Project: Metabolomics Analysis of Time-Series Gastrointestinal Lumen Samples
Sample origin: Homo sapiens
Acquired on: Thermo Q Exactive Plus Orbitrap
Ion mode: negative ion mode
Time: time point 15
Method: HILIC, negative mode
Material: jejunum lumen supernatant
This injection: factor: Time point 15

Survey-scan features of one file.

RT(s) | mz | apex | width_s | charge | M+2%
378 | 129.0722 | 1.0e5 | 2 | - | -
378 | 129.0697 | 9.6e4 | 2 | - | -
378 | 517.5143 | 1.5e5 | 2 | - | -
378 | 262.6193 | 1.3e5 | 2 | 2 | -
378 | 477.2705 | 1.0e5 | 2 | - | -
379 | 116.0238 | 8.4e4 | 4 | - | -
379 | 582.2704 | 7.6e4 | 2 | - | -
379 | 169.8326 | 1.1e5 | 1 | - | -
379 | 160.8404 | 3.6e5 | 1 | - | -
379 | 162.8375 | 3.4e5 | 2 | - | -
379 | 284.9699 | 1.4e5 | 2 | - | -
379 | 164.8346 | 1.2e5 | 1 | - | -
379 | 167.8352 | 1.2e5 | 1 | - | -
379 | 255.8212 | 1.1e5 | 1 | - | -
379 | 197.8066 | 8.6e4 | 1 | - | -
379 | 269.0657 | 1.2e5 | 3 | - | -
380 | 413.2754 | 1.7e5 | 2 | 1 | -
380 | 500.2768 | 1.2e5 | 6 | 1 | -
380 | 87.0071 | 7.7e4 | 4 | - | -
380 | 288.6186 | 1.1e5 | 2 | 2 | -
380 | 61.9868 | 1.0e5 | 2 | - | -
380 | 288.1122 | 9.8e4 | 2 | - | -
380 | 185.0441 | 2.0e5 | 6 | - | -
380 | 116.9269 | 1.5e5 | 3 | - | -
380 | 532.2879 | 1.1e5 | 7 | - | -
380 | 449.2519 | 9.9e4 | 2 | 1 | -
380 | 257.0657 | 8.5e4 | 8 | - | -
381 | 512.2670 | 4.6e5 | 2 | 1 | -
381 | 448.3055 | 2.5e5 | 22 | - | -
381 | 140.9844 | 8.1e4 | 3 | - | -
381 | 312.1079 | 8.1e4 | 3 | - | -
381 | 328.1609 | 8.1e4 | 2 | 2 | -
382 | 261.0871 | 1.5e5 | 4 | - | -
382 | 184.0793 | 1.9e5 | 3 | 1 | -
382 | 316.1656 | 1.4e5 | 2 | 1 | -
382 | 667.3445 | 1.3e5 | 2 | 1 | -
382 | 550.2440 | 1.3e5 | 3 | 1 | -
382 | 132.0653 | 8.9e4 | 2 | - | -
382 | 140.9844 | 8.6e4 | 2 | - | -
382 | 531.2619 | 8.4e4 | 2 | 1 | -
